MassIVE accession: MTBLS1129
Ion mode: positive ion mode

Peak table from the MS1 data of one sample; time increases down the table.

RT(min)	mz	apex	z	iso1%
4.19	587.654	6.0e4	-	-
4.19	593.942	5.7e4	-	-
4.19	587.511	5.3e4	-	-
4.19	681.601	5.3e4	3	77
4.19	586.946	5.2e4	-	-
4.19	689.759	5.1e4	2	43
4.19	586.802	5.0e4	-	-
4.19	594.086	4.1e4	-	-
4.19	688.933	4.1e4	3	100
4.19	814.507	4.0e4	1	76
4.19	682.255	4.0e4	3	141
4.19	600.373	3.7e4	-	-
4.19	594.653	3.6e4	-	-
4.19	593.659	3.5e4	-	-
4.19	814.308	3.5e4	-	-
4.19	587.092	3.5e4	-	-
4.19	587.368	3.5e4	-	-
4.19	588.219	3.4e4	-	-
4.19	823.312	3.2e4	-	-
4.19	587.941	2.8e4	-	-
4.19	690.093	2.8e4	3	66
4.19	681.427	2.8e4	-	-
4.19	824.306	2.8e4	-	-
4.19	688.766	2.7e4	3	200
4.19	588.361	2.7e4	-	-
4.19	823.513	2.4e4	-	-
4.19	585.076	2.1e4	-	-
4.19	824.505	2.1e4	-	-
4.19	586.659	2.1e4	-	-
4.19	686.258	2.1e4	-	-
4.19	590.656	2.1e4	-	-
4.19	585.219	2.0e4	-	-
4.19	590.947	1.9e4	-	-
4.19	588.787	1.6e4	-	-
4.19	700.935	1.6e4	-	-
4.19	823.911	1.5e4	-	-
4.19	679.579	1.4e4	-	-
4.20	600.089	4.9e4	-	-
4.20	600.231	4.6e4	-	-
4.20	593.234	4.1e4	-	-
4.20	593.094	4.1e4	-	-
4.20	697.265	4.0e4	2	43
4.20	606.665	3.9e4	-	-
4.20	696.274	3.9e4	3	83
4.20	605.817	3.8e4	-	-
4.20	599.525	3.8e4	-	-
4.20	599.669	3.8e4	-	-
4.20	599.950	3.6e4	-	-
4.20	594.509	3.2e4	-	-
4.20	601.083	2.9e4	-	-
4.20	823.111	2.8e4	-	-
4.20	599.811	2.6e4	-	-
4.20	833.111	2.6e4	-	-
4.20	592.950	2.6e4	-	-
4.20	590.802	2.5e4	-	-
4.20	831.916	2.4e4	-	-
4.20	696.772	2.4e4	3	167
4.20	832.318	2.3e4	-	-
4.20	593.522	2.3e4	-	-
4.20	690.588	2.2e4	-	-
4.20	594.226	2.1e4	-	-
4.20	587.229	2.1e4	-	-
4.20	606.241	2.1e4	-	-
4.20	607.371	2.0e4	-	-
4.20	697.925	2.0e4	3	78
4.20	597.799	1.9e4	-	-
4.20	591.509	1.9e4	-	-
4.20	696.113	1.9e4	-	-
4.20	594.938	1.8e4	-	-
4.20	704.115	1.7e4	-	-
4.20	833.310	1.7e4	-	-
4.20	832.719	1.6e4	-	-
4.20	601.225	1.6e4	-	-
4.20	602.651	1.5e4	-	-
4.20	597.941	1.5e4	-	-
4.20	823.713	1.4e4	-	-
4.20	704.937	1.4e4	3	133
4.20	832.520	1.3e4	-	-
4.20	831.717	1.2e4	-	-
4.20	602.800	1.2e4	-	-
4.20	696.436	4.5e4	-	-
4.20	606.522	4.2e4	-	-
4.20	599.379	3.9e4	-	-
4.20	606.376	3.6e4	-	-
4.20	600.803	3.6e4	-	-
4.20	703.777	3.5e4	2	67
4.20	605.669	3.4e4	-	-
4.20	600.942	3.4e4	-	-
4.20	605.957	3.3e4	-	-
4.20	612.956	3.1e4	-	-
4.20	704.603	3.1e4	-	-
4.20	611.959	3.1e4	-	-
4.20	832.118	3.1e4	-	-
4.20	612.110	3.0e4	-	-
4.20	703.615	2.9e4	3	82
4.20	704.437	2.6e4	3	101
4.20	600.663	2.5e4	-	-
4.20	606.807	2.4e4	-	-
4.20	840.924	2.3e4	-	-
4.20	841.915	2.3e4	-	-
4.20	840.722	2.0e4	-	-
4.20	600.520	1.9e4	-	-
4.20	841.125	1.9e4	1	80
4.20	613.520	1.9e4	-	-
4.20	596.947	1.9e4	-	-
4.20	606.107	1.9e4	-	-
4.20	841.715	1.8e4	-	-
4.20	697.602	1.8e4	-	-
4.20	609.814	1.7e4	-	-
4.20	849.932	1.7e4	-	-
4.20	611.815	1.6e4	-	-
4.20	693.768	1.5e4	-	-
4.20	841.521	1.4e4	-	-
4.20	603.806	1.4e4	-	-
4.20	712.275	1.4e4	3	108
4.20	607.802	1.4e4	-	-
4.20	833.904	1.1e4	-	-
4.20	710.777	1.0e4	-	-
4.21	612.667	3.9e4	-	-
4.21	612.811	3.7e4	1	38
4.21	618.961	3.1e4	-	-
4.21	619.099	3.0e4	-	-
4.21	711.940	2.6e4	-	-
4.21	711.773	2.5e4	3	72
4.21	711.118	2.5e4	2	64
4.21	607.090	2.4e4	-	-
4.21	613.377	2.4e4	-	-
4.21	618.393	2.4e4	-	-
4.21	612.526	2.4e4	-	-
4.21	607.231	2.2e4	-	-
4.21	618.816	2.1e4	-	-
4.21	619.244	2.1e4	-	-
4.21	849.729	2.1e4	-	-
4.21	619.816	2.0e4	-	-
4.21	618.536	2.0e4	-	-
4.21	718.282	2.0e4	3	78
4.21	710.947	2.0e4	3	110
4.21	718.451	1.9e4	3	65
4.21	603.944	1.8e4	-	-
4.21	849.526	1.7e4	-	-
4.21	850.721	1.7e4	-	-
4.21	712.771	1.5e4	-	-
4.21	859.527	1.4e4	-	-
4.21	615.962	1.4e4	-	-
4.21	850.519	1.4e4	-	-
4.21	850.920	1.4e4	-	-
4.21	619.526	1.4e4	-	-
4.21	858.735	1.3e4	-	-
4.21	859.325	1.3e4	-	-
4.21	618.679	1.3e4	-	-
4.21	619.388	1.2e4	-	-
4.21	850.325	1.2e4	-	-
4.21	711.447	1.1e4	-	-
4.21	625.390	2.5e4	-	-
4.21	618.250	2.0e4	-	-
4.21	624.826	1.9e4	-	-
4.21	624.683	1.9e4	-	-
4.21	725.790	1.9e4	2	53
4.21	625.533	1.8e4	-	-
4.21	624.541	1.8e4	-	-
4.21	631.823	1.7e4	-	-
4.21	726.452	1.6e4	3	87
4.21	625.818	1.5e4	-	-
4.21	630.828	1.4e4	-	-
4.21	625.111	1.4e4	-	-
4.21	858.334	1.4e4	-	-
4.21	626.101	1.2e4	-	-
4.21	624.967	1.2e4	-	-
4.21	867.339	1.1e4	-	-
4.21	631.967	1.0e4	-	-
4.21	876.143	1.0e4	1	87
4.21	868.327	9.8e3	-	-
4.21	632.247	9.5e3	-	-
4.21	726.128	9.0e3	-	-
4.21	868.530	9.0e3	-	-
4.21	626.242	8.7e3	-	-
4.21	718.126	8.3e3	-	-
4.22	625.249	2.0e4	-	-
4.22	631.678	2.0e4	-	-
4.22	630.973	1.7e4	-	-
4.22	631.537	1.7e4	-	-
4.22	637.967	1.4e4	-	-
4.22	625.958	1.3e4	-	-
4.22	725.622	1.3e4	3	93
4.22	733.789	1.2e4	-	-
4.22	471.184	1.1e4	-	-
4.22	638.111	1.1e4	-	-
4.22	637.123	1.0e4	-	-
4.22	867.544	9.5e3	-	-
4.22	741.292	9.2e3	-	-
4.22	732.959	9.1e3	3	117
4.22	876.348	8.8e3	-	-
4.22	875.945	8.8e3	1	88
4.22	720.274	8.5e3	-	-
4.22	632.532	8.3e3	-	-
4.22	734.781	7.3e3	-	-
4.22	867.933	6.6e3	-	-
4.22	734.620	6.3e3	-	-
4.23	740.465	1.1e4	-	-
4.23	741.126	9.4e3	-	-
4.23	643.694	8.5e3	-	-
4.23	643.549	8.5e3	-	-
4.23	644.402	8.3e3	-	-
4.23	638.538	8.0e3	-	-
4.23	649.983	7.3e3	-	-
4.23	650.693	6.6e3	-	-
4.23	748.794	5.6e3	-	-
4.23	644.258	9.3e3	-	-
4.23	649.841	8.0e3	-	-
4.23	644.115	7.8e3	-	-
4.23	650.403	7.5e3	-	-
4.23	565.979	5.5e3	-	-
4.23	649.694	5.4e3	-	-
4.23	903.552	5.3e3	-	-
4.23	893.556	5.3e3	-	-
4.23	656.980	5.3e3	-	-
4.23	755.307	4.2e3	-	-
4.24	656.837	6.0e3	-	-
4.24	656.689	4.8e3	-	-
4.24	655.988	4.8e3	-	-
4.25	307.181	6.7e3	-	-
4.26	455.290	1.2e4	1	27
4.26	314.134	5.7e3	-	-
4.26	851.870	4.8e3	-	-
4.27	272.936	7.6e3	-	-
4.27	929.127	5.7e3	-	-
4.27	470.135	4.3e3	-	-
4.28	479.141	2.1e4	1	16
4.28	290.073	8.6e3	-	-
4.28	439.164	6.2e3	-	-
4.28	429.241	4.9e3	-	-
4.30	202.215	6.7e3	-	-
4.30	398.341	5.5e3	-	-
4.31	353.227	7.7e3	-	-
4.31	929.226	5.4e3	-	-
4.32	261.110	5.4e4	1	12
4.35	199.181	1.9e4	1	11
4.35	262.239	6.3e3	-	-
4.37	558.362	3.1e4	1	24
4.37	738.438	4.8e3	1	47
4.37	412.285	3.1e4	1	25
4.37	430.293	2.4e4	1	24
4.37	504.262	1.1e4	1	25
4.37	252.636	9.9e3	2	30
4.37	488.295	8.2e3	1	29
4.38	414.298	4.4e3	-	-
4.39	163.074	4.4e3	-	-
4.40	246.151	2.0e4	-	-
4.45	257.979	4.7e3	-	-
4.50	255.945	1.7e4	-	-
4.51	298.045	2.9e4	-	-
4.51	316.055	1.3e4	-	-
4.51	273.955	7.8e3	-	-
4.51	280.098	6.4e3	-	-
4.56	113.963	1.3e4	-	-
4.56	557.218	4.6e3	1	38
4.57	290.944	4.6e3	-	-
4.59	141.957	5.5e3	-	-
4.60	287.173	1.1e4	1	16
4.61	118.064	8.4e3	-	-
4.62	367.135	9.7e3	1	16
4.63	123.040	1.2e4	-	-
4.64	250.177	1.1e4	-	-
4.65	255.942	1.7e4	-	-
4.65	194.154	7.8e3	-	-
4.66	143.996	4.2e4	-	-
4.66	171.992	4.6e3	-	-
4.67	118.121	9.0e3	-	-
4.68	362.191	5.4e3	1	21
4.68	257.975	5.0e3	-	-
4.68	231.907	5.9e3	-	-
4.70	257.979	4.5e3	-	-
4.70	185.022	4.5e3	-	-
4.71	255.945	1.6e4	-	-
4.71	225.195	3.3e4	-	-
4.72	344.212	5.2e3	1	29
4.72	223.063	4.9e3	-	-
4.73	292.150	5.3e4	1	13
4.73	308.124	5.3e3	-	-
4.74	292.153	4.8e4	1	14
4.74	257.975	4.7e3	-	-
4.75	156.040	5.1e3	-	-
4.77	215.092	4.5e3	-	-
4.78	260.166	6.2e3	-	-
4.79	359.289	7.8e3	1	19
4.80	369.106	7.2e3	1	21
4.81	219.896	4.8e3	-	-
4.83	355.263	2.7e4	1	22
4.83	373.274	9.5e3	1	24
4.83	353.157	7.0e3	1	17
4.83	257.979	4.6e3	-	-
4.84	194.152	7.1e3	-	-
4.86	142.976	2.4e4	-	-
4.86	309.131	2.1e4	1	14
4.86	128.019	1.3e4	-	-
4.86	475.242	1.0e4	-	-
4.86	365.279	5.3e3	-	-
4.87	255.157	4.8e3	-	-
4.89	208.942	5.2e3	-	-
4.90	169.045	4.8e3	-	-
4.90	414.299	4.4e4	1	22
4.90	299.183	3.9e4	1	13
4.90	488.268	7.2e3	1	23
4.90	472.300	5.2e3	-	-
4.90	432.309	4.2e3	1	29
4.92	282.903	4.2e3	-	-
4.93	128.950	1.5e4	-	-
4.93	112.977	1.2e4	-	-
4.93	218.151	4.7e3	-	-
4.94	230.246	3.8e4	1	14
4.94	160.986	7.7e3	-	-
4.94	318.298	4.2e3	-	-
4.95	282.907	4.2e3	-	-
4.97	344.219	4.1e3	-	-
4.97	290.268	4.5e4	1	16
4.98	130.966	2.4e4	-	-
4.98	614.182	5.1e3	1	31
4.98	282.903	4.1e3	-	-
4.99	385.305	8.7e3	1	23
4.99	288.291	7.6e3	-	-
4.99	358.228	4.6e3	-	-
5.01	298.045	2.8e4	-	-
5.01	88.954	1.7e4	-	-
5.01	198.940	1.2e4	1	14
5.01	280.099	7.4e3	-	-
5.01	101.950	7.1e3	-	-
5.01	151.035	6.3e3	-	-
5.02	414.299	3.5e4	1	23
5.02	167.011	2.0e4	-	-
5.02	488.267	6.7e3	1	24
5.02	432.311	5.4e3	1	24
5.02	472.303	5.3e3	-	-
5.03	255.945	1.9e4	-	-
5.03	158.960	9.9e3	-	-
5.03	272.933	9.7e3	-	-
5.05	272.257	8.3e3	-	-
5.05	97.991	3.9e4	-	-
5.08	257.975	4.6e3	-	-
5.08	200.236	4.9e4	1	13
5.09	255.942	1.7e4	-	-
5.10	288.287	2.8e4	1	20
5.11	288.291	3.2e4	1	17
5.11	443.232	9.7e3	1	33
5.11	282.903	4.4e3	-	-
5.11	491.228	5.4e4	1	21
5.11	215.158	3.8e4	1	13
5.11	535.205	1.4e4	1	22
5.11	318.105	1.1e4	1	15
5.13	391.193	6.4e3	1	24
5.16	254.249	1.4e4	-	-
5.16	348.989	4.5e3	-	-
5.17	348.214	4.7e3	-	-
5.18	214.252	2.0e4	1	15
5.19	282.907	4.3e3	-	-
5.19	327.178	4.2e3	-	-
5.20	139.017	6.9e3	-	-
5.21	239.966	1.1e4	-	-
5.21	256.299	5.9e3	1	21
5.21	169.044	4.8e3	-	-
5.24	230.246	2.8e4	1	14
5.24	228.267	7.3e3	-	-
5.25	344.278	8.3e3	1	20
5.25	282.903	4.7e3	-	-
5.27	255.945	1.6e4	-	-
5.28	238.216	4.9e3	-	-
5.28	255.942	1.7e4	-	-
5.30	839.459	4.8e3	-	-
5.31	358.215	8.5e3	1	36
5.32	255.942	1.6e4	-	-
5.33	174.127	2.0e4	1	11
5.33	110.008	1.0e4	-	-
5.34	209.190	5.2e3	1	17
5.34	280.263	3.5e4	1	17
5.34	298.274	6.5e3	1	20
5.35	369.310	6.0e3	-	-
5.35	298.270	5.5e3	1	24
5.36	324.234	1.0e4	1	20
5.38	372.234	6.9e3	1	27
5.39	372.229	6.5e3	1	28
5.40	282.907	4.2e3	-	-
5.42	437.193	2.1e4	1	21
5.42	453.169	6.4e3	1	26
5.42	514.317	4.8e3	1	33
5.42	415.211	6.5e3	1	25
5.44	346.197	4.6e4	1	18
5.44	362.173	5.3e3	1	28
5.45	459.465	3.4e4	1	3
5.45	238.109	2.0e4	2	24
5.45	325.138	9.2e3	1	17
5.45	307.127	7.9e3	-	-
5.45	159.076	7.8e3	-	-
5.45	521.218	5.5e3	1	27
5.45	293.206	5.4e3	-	-
5.45	482.321	5.2e3	-	-
5.46	429.368	3.9e4	1	24
5.46	268.261	6.5e3	-	-
5.47	288.200	2.2e4	1	16
5.49	337.233	5.3e3	-	-
5.50	293.209	9.1e3	1	15
5.50	134.116	7.4e3	-	-
